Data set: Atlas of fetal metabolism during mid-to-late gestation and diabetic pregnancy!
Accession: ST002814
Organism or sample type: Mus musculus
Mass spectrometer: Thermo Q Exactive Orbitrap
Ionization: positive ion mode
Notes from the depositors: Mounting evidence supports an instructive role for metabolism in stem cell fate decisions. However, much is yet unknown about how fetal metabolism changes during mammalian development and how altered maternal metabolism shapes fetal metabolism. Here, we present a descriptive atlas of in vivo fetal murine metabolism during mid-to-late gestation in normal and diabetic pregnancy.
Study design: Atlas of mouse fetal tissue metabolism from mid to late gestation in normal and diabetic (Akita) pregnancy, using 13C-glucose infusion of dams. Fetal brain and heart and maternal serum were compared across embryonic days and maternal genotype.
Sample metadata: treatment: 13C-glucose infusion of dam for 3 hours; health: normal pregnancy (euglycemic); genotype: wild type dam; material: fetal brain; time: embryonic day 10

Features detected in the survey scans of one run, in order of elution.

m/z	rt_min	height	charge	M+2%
226.1072	15.95	4.3e3	-	-
262.9065	15.95	4.1e3	-	-
79.0218	16.01	1.4e5	-	-
250.0505	16.01	6.6e4	-	-
120.9724	16.01	6.0e4	1	-
203.9555	16.01	3.7e4	-	-
218.9484	16.01	2.3e4	-	-
136.9497	16.01	2.0e4	-	-
362.8969	16.01	1.5e4	-	-
244.9021	16.01	1.2e4	-	-
306.9279	16.01	7.7e3	-	-
384.9047	16.01	7.1e3	-	-
240.9184	16.01	5.3e3	-	-
102.0132	16.01	5.2e3	-	-
284.9266	16.01	5.1e3	-	-
266.9143	16.01	4.7e3	-	-
186.9439	16.06	1.3e5	1	-
202.9215	16.06	9.3e4	-	-
164.9299	16.06	8.0e4	-	-
406.8868	16.06	1.6e4	-	-
212.1377	16.06	1.3e4	-	-
159.9955	16.06	8.9e3	-	-
264.9330	16.06	8.4e3	-	-
284.9195	16.06	7.3e3	-	-
212.0499	16.06	6.4e3	-	-
335.1569	16.06	6.0e3	-	-
118.0726	16.06	5.9e3	-	-
528.8287	16.06	5.2e3	-	-
226.9361	16.12	9.5e4	1	15
292.9076	16.12	7.4e4	1	13
268.8928	16.12	6.2e4	-	-
358.8793	16.12	4.5e4	-	-
166.0460	16.12	3.8e4	-	-
226.9040	16.12	3.2e4	-	-
186.9117	16.12	3.1e4	-	-
308.8852	16.12	2.7e4	-	-
182.0235	16.12	2.4e4	-	-
374.8564	16.12	2.0e4	-	-
266.8964	16.12	2.0e4	-	-
362.0224	16.12	1.2e4	-	-
204.9223	16.12	1.2e4	-	-
310.9120	16.12	9.7e3	-	-
328.9094	16.12	9.3e3	-	-
402.0151	16.12	8.8e3	-	-
163.0292	16.12	8.3e3	-	-
248.9118	16.12	7.9e3	-	-
424.0227	16.12	7.4e3	-	-
162.0451	16.12	5.2e3	-	-
171.1203	16.12	4.7e3	-	-
398.8719	16.18	3.5e4	-	-
464.8436	16.18	3.4e4	-	-
212.1266	16.18	3.4e4	-	-
414.8489	16.18	1.5e4	-	-
440.8769	16.18	7.4e3	-	-
203.2229	16.23	6.0e3	-	-
462.1453	16.23	5.6e3	-	-
142.0054	16.29	2.4e4	-	-
257.1489	16.29	1.2e4	-	-
979.7663	16.40	4.1e4	-	-
168.9240	16.46	1.0e5	-	-
128.9320	16.46	8.0e4	-	-
256.1747	16.46	2.0e4	-	-
234.8240	16.52	1.0e5	-	-
873.8017	16.52	7.6e4	-	-
256.0584	16.52	7.2e4	-	-
484.8946	16.52	6.4e4	-	-
234.9598	16.52	5.2e4	-	-
398.8844	16.52	4.9e4	-	-
84.9635	16.52	3.6e4	-	-
236.0725	16.52	3.2e4	-	-
420.3181	16.52	3.2e4	-	-
234.8679	16.52	2.9e4	-	-
318.9652	16.52	2.3e4	-	-
356.8963	16.52	2.1e4	-	-
875.7743	16.52	2.0e4	-	-
106.9596	16.52	2.0e4	-	-
234.8945	16.52	1.9e4	-	-
147.9979	16.57	2.3e5	-	-
614.8101	16.57	2.2e5	-	-
168.9210	16.57	2.0e5	-	-
168.9381	16.57	1.7e5	-	-
128.9670	16.57	1.6e5	-	-
685.8286	16.57	1.5e5	1	-
168.9519	16.57	1.4e5	-	-
128.9429	16.57	1.2e5	-	-
926.7843	16.57	1.2e5	-	-
168.9720	16.57	1.2e5	-	-
782.7746	16.57	1.2e5	-	-
128.9646	16.57	1.0e5	-	-
186.9564	16.57	1.0e5	-	-
831.8109	16.57	9.8e4	-	-
517.8638	16.57	9.4e4	-	-
234.8785	16.57	8.0e4	-	-
622.3573	16.57	7.3e4	2	-
168.9160	16.57	7.0e4	-	-
506.8735	16.57	6.7e4	-	-
915.7934	16.57	6.3e4	-	-
358.8802	16.57	5.8e4	-	-
168.9586	16.57	5.5e4	-	-
274.8595	16.57	5.1e4	-	-
168.9298	16.57	5.1e4	-	-
296.8608	16.57	4.9e4	-	-
759.3211	16.57	4.9e4	2	-
274.8853	16.57	4.8e4	-	-
539.8461	16.57	4.5e4	-	-
864.7821	16.57	4.3e4	-	-
168.9336	16.57	4.2e4	-	-
169.9797	16.57	4.1e4	-	-
686.3290	16.57	4.0e4	2	-
318.8374	16.57	3.8e4	-	-
885.2938	16.57	3.8e4	-	-
354.8943	16.57	3.6e4	-	-
296.9777	16.57	3.4e4	-	-
82.0268	16.57	2.8e4	-	-
296.0510	16.57	2.8e4	-	-
380.8186	16.57	2.4e4	-	-
184.9611	16.57	2.3e4	-	-
530.8284	16.62	2.4e5	-	-
705.8372	16.62	2.4e5	1	-
862.8115	16.62	2.3e5	1	-
906.7747	16.62	2.2e5	-	-
579.8642	16.62	2.2e5	-	-
698.7920	16.62	2.2e5	-	-
601.8461	16.62	1.9e5	-	-
946.7937	16.62	1.8e5	-	-
842.8017	16.62	1.8e5	1	-
747.8288	16.62	1.8e5	-	-
211.9515	16.62	1.7e5	-	-
727.8192	16.62	1.6e5	1	-
643.8372	16.62	1.6e5	-	-
769.8104	16.62	1.5e5	-	-
636.7922	16.62	1.4e5	-	-
811.8023	16.62	1.2e5	-	-
789.8197	16.62	1.2e5	-	-
760.7928	16.62	1.0e5	-	-
537.8734	16.62	1.0e5	-	-
104.0086	16.62	1.0e5	-	-
314.9020	16.62	9.6e4	-	-
212.0325	16.62	9.5e4	-	-
696.8189	16.62	9.1e4	-	-
70.3158	16.62	9.0e4	-	-
190.9537	16.62	8.2e4	-	-
853.7930	16.62	8.1e4	-	-
664.3481	16.62	7.7e4	2	-
633.3483	16.62	7.7e4	-	-
317.9155	16.62	7.2e4	-	-
990.7574	16.62	7.1e4	-	-
895.7838	16.62	7.1e4	-	-
209.9722	16.62	6.9e4	-	-
720.7740	16.62	6.8e4	-	-
937.7754	16.62	6.7e4	-	-
171.0988	16.62	6.4e4	-	-
717.3299	16.62	6.3e4	-	-
658.7730	16.62	6.2e4	-	-
844.7740	16.62	6.2e4	-	-
675.3394	16.62	6.1e4	-	-
928.7554	16.62	5.9e4	-	-
591.3566	16.62	5.9e4	-	-
497.8546	16.62	5.8e4	-	-
79.6471	16.62	5.8e4	-	-
843.3027	16.62	5.6e4	2	-
592.8017	16.62	5.4e4	-	-
475.8729	16.62	5.3e4	-	-
77.2047	16.62	5.3e4	-	-
780.8010	16.62	5.1e4	-	-
706.3388	16.62	4.9e4	2	-
581.8367	16.62	4.6e4	-	-
413.8725	16.62	4.5e4	-	-
623.8277	16.62	4.5e4	-	-
379.9159	16.62	4.4e4	-	-
580.3664	16.62	4.4e4	-	-
88.9783	16.62	4.3e4	-	-
927.2853	16.62	4.3e4	-	-
957.7838	16.62	4.2e4	-	-
273.9517	16.62	4.0e4	-	-
228.9509	16.62	3.7e4	-	-
72.7581	16.62	3.5e4	-	-
948.7642	16.62	3.3e4	-	-
728.3199	16.62	3.3e4	2	-
833.7830	16.62	3.2e4	-	-
98.3096	16.62	3.1e4	-	-
420.8657	16.62	3.0e4	-	-
749.8002	16.62	2.8e4	-	-
166.9746	16.62	2.8e4	-	-
86.5359	16.62	2.7e4	-	-
896.2843	16.62	2.2e4	-	-
74.2287	16.62	2.2e4	-	-
791.7915	16.62	2.2e4	-	-
286.9278	16.62	2.2e4	-	-
168.8860	16.68	2.4e5	-	-
128.9395	16.68	1.7e5	-	-
128.9340	16.68	1.5e5	-	-
559.8552	16.68	1.4e5	-	-
234.8193	16.68	1.0e5	-	-
128.9453	16.68	1.0e5	-	-
612.8378	16.68	9.9e4	-	-
128.9747	16.68	8.3e4	-	-
234.9557	16.68	7.7e4	-	-
168.9357	16.68	7.2e4	-	-
297.0513	16.68	7.0e4	-	-
234.8759	16.68	7.0e4	-	-
140.9713	16.68	7.0e4	-	-
274.7871	16.68	6.3e4	-	-
296.7788	16.68	5.6e4	-	-
528.8554	16.68	4.9e4	-	-
748.3297	16.68	4.9e4	-	-
296.9714	16.68	4.7e4	-	-
804.7557	16.68	4.5e4	-	-
234.9016	16.68	4.4e4	-	-
127.9695	16.68	4.2e4	-	-
318.9595	16.68	4.1e4	-	-
235.0802	16.68	4.1e4	-	-
250.9327	16.68	3.7e4	-	-
168.9773	16.68	3.7e4	-	-
107.0005	16.68	3.3e4	-	-
378.8786	16.68	3.3e4	-	-
274.8971	16.68	3.3e4	-	-
707.8104	16.68	3.3e4	-	-
568.8733	16.68	2.9e4	-	-
106.9422	16.68	2.8e4	-	-
274.8124	16.68	2.5e4	-	-
292.9204	16.68	2.2e4	-	-
252.0248	16.68	1.7e4	-	-
629.8426	16.73	7.2e4	-	-
713.8248	16.73	6.7e4	-	-
819.7887	16.73	6.3e4	-	-
671.8334	16.73	5.6e4	-	-
587.8520	16.73	5.1e4	-	-
206.9430	16.73	5.1e4	-	-
693.8147	16.73	4.6e4	-	-
755.8154	16.73	4.6e4	-	-
180.9637	16.73	4.3e4	-	-
892.7792	16.73	3.7e4	-	-
145.9799	16.73	3.3e4	-	-
251.9440	16.73	2.5e4	-	-
107.0705	16.73	1.7e4	-	-
502.8378	16.79	2.1e5	-	-
710.8204	16.79	1.6e5	-	-
586.8201	16.79	1.3e5	-	-
670.8025	16.79	1.1e5	-	-
816.7845	16.79	9.7e4	-	-
524.8201	16.79	9.0e4	-	-
794.8024	16.79	8.5e4	-	-
900.7668	16.79	7.6e4	-	-
682.8239	16.79	7.1e4	-	-
724.8151	16.79	6.3e4	-	-
766.8062	16.79	5.8e4	-	-
630.7838	16.79	4.2e4	-	-
546.8018	16.79	3.7e4	-	-
502.8106	16.79	3.5e4	-	-
312.9067	16.79	2.9e4	-	-
922.7477	16.79	2.8e4	-	-
84.9117	16.79	2.1e4	-	-
396.8477	16.84	2.4e5	-	-
626.8383	16.84	2.2e5	-	-
732.8025	16.84	1.7e5	-	-
79.0217	16.84	1.6e5	-	-
440.8378	16.84	1.6e5	-	-
462.8194	16.84	1.2e5	-	-
144.9480	16.84	7.1e4	-	-
692.7841	16.84	6.8e4	-	-
608.8016	16.84	5.8e4	-	-
754.7844	16.84	5.2e4	-	-
838.7661	16.84	4.3e4	-	-
184.8539	16.84	4.2e4	-	-
714.7667	16.84	3.9e4	-	-
184.9109	16.84	3.3e4	-	-
270.8998	16.84	1.9e4	-	-
580.8119	16.89	1.5e5	-	-
664.7940	16.89	1.2e5	-	-
224.9121	16.89	1.0e5	-	-
642.8119	16.89	9.5e4	-	-
726.7944	16.89	9.0e4	-	-
748.7761	16.89	9.0e4	-	-
518.8117	16.89	8.1e4	-	-
412.8218	16.89	7.3e4	-	-
456.8115	16.89	6.9e4	-	-
602.7935	16.89	6.5e4	-	-
478.7932	16.89	5.4e4	-	-
686.7759	16.89	5.2e4	-	-
832.7587	16.89	4.8e4	-	-
540.7937	16.89	4.0e4	-	-
358.8527	16.89	3.0e4	-	-
390.8655	16.95	2.0e5	-	-
372.8290	16.95	1.8e5	-	-
496.8297	16.95	1.4e5	-	-
474.8479	16.95	1.3e5	-	-
144.9456	16.95	1.2e5	-	-
144.8822	16.95	1.1e5	-	-
434.8296	16.95	1.1e5	-	-
284.8755	16.95	1.0e5	-	-
308.8554	16.95	8.1e4	-	-
144.9333	16.95	7.8e4	-	-
680.7677	16.95	7.1e4	-	-
658.7858	16.95	5.9e4	-	-
160.9548	16.95	5.7e4	-	-
742.7676	16.95	5.4e4	-	-
414.8453	16.95	5.2e4	-	-
152.9720	16.95	4.1e4	-	-
618.7671	16.95	3.8e4	-	-
144.9037	16.95	3.7e4	-	-
144.9505	16.95	3.7e4	-	-
702.7496	16.95	3.6e4	-	-
848.7322	16.95	3.4e4	-	-
472.7859	16.95	3.3e4	-	-
184.9467	16.95	3.1e4	-	-
78.9748	16.95	2.8e4	-	-
374.8268	16.95	2.7e4	-	-
392.8631	16.95	2.7e4	-	-
78.9635	16.95	2.3e4	-	-
78.9484	16.95	2.3e4	-	-
786.7314	16.95	2.1e4	-	-
200.9700	16.95	2.1e4	-	-
476.8461	16.95	2.1e4	-	-
730.7423	16.95	1.8e4	-	-
661.7888	16.95	1.6e4	-	-
322.8314	17.01	1.9e5	-	-
366.8211	17.01	1.8e5	-	-
574.8039	17.01	1.7e5	-	-
80.9543	17.01	1.7e5	-	-
144.9747	17.01	1.1e5	-	-
596.7858	17.01	9.4e4	-	-
79.9902	17.01	9.3e4	-	-
490.8216	17.01	8.4e4	-	-
388.8029	17.01	7.7e4	-	-
512.8038	17.01	6.9e4	-	-
160.9225	17.01	6.3e4	-	-
246.8814	17.01	5.5e4	-	-
346.8370	17.01	5.5e4	-	-
308.8811	17.01	5.4e4	-	-
160.8941	17.01	4.9e4	-	-
696.7414	17.01	4.8e4	-	-
450.8034	17.01	4.7e4	-	-
764.7500	17.01	4.7e4	-	-
124.9437	17.01	4.6e4	-	-
430.8192	17.01	4.3e4	-	-
222.9014	17.01	4.3e4	-	-
160.9074	17.01	4.0e4	-	-
428.7962	17.01	4.0e4	-	-
576.8022	17.01	3.8e4	-	-
324.8292	17.01	3.8e4	-	-
144.9109	17.01	3.6e4	-	-
368.8189	17.01	3.5e4	-	-
144.9156	17.01	2.8e4	-	-
494.7670	17.01	2.7e4	-	-
598.7845	17.01	2.5e4	-	-
718.7229	17.01	2.5e4	-	-
222.9168	17.01	2.4e4	-	-
404.7766	17.01	2.4e4	-	-
144.9384	17.01	2.3e4	-	-
160.8731	17.01	1.9e4	-	-
948.6878	17.01	1.6e4	-	-
682.7659	17.01	1.6e4	-	-
421.1723	17.01	1.3e4	-	-
204.8897	17.01	1.2e4	-	-
96.9281	17.06	1.8e5	-	-
322.8572	17.06	1.7e5	-	-
428.8213	17.06	1.6e5	-	-
298.8127	17.06	1.2e5	-	-
218.8655	17.06	1.1e5	-	-
406.8395	17.06	9.5e4	-	-
590.7777	17.06	7.8e4	-	-
444.7952	17.06	7.2e4	-	-
360.8129	17.06	7.1e4	-	-
262.8552	17.06	6.4e4	-	-
382.7951	17.06	6.3e4	-	-
612.7595	17.06	6.3e4	-	-
276.8310	17.06	5.1e4	-	-
140.9173	17.06	5.1e4	-	-
338.8053	17.06	4.7e4	-	-
324.8550	17.06	4.3e4	-	-
164.8975	17.06	4.0e4	-	-
534.7852	17.06	3.8e4	-	-
780.7239	17.06	3.7e4	-	-
238.8751	17.06	3.6e4	-	-
506.7956	17.06	3.4e4	-	-
338.8313	17.06	3.3e4	-	-
300.8109	17.06	3.3e4	-	-
528.7778	17.06	3.3e4	-	-
422.8133	17.06	3.2e4	-	-
674.7592	17.06	3.0e4	-	-
272.0323	17.06	3.0e4	-	-
712.7157	17.06	2.9e4	-	-
606.7512	17.06	2.7e4	-	-
466.7771	17.06	2.7e4	-	-
628.7333	17.06	2.7e4	-	-
232.8413	17.06	2.5e4	-	-
592.7754	17.06	2.4e4	-	-
240.8859	17.06	2.4e4	-	-
796.6977	17.06	2.4e4	-	-
446.7930	17.06	2.4e4	-	-
156.9453	17.06	2.3e4	-	-
758.7418	17.06	2.3e4	-	-
180.8712	17.06	2.2e4	-	-
362.8107	17.06	2.1e4	-	-
550.7589	17.06	2.1e4	-	-
200.8184	17.06	2.0e4	-	-
510.7409	17.06	1.8e4	-	-
488.7587	17.06	1.7e4	-	-
634.7411	17.06	1.7e4	-	-
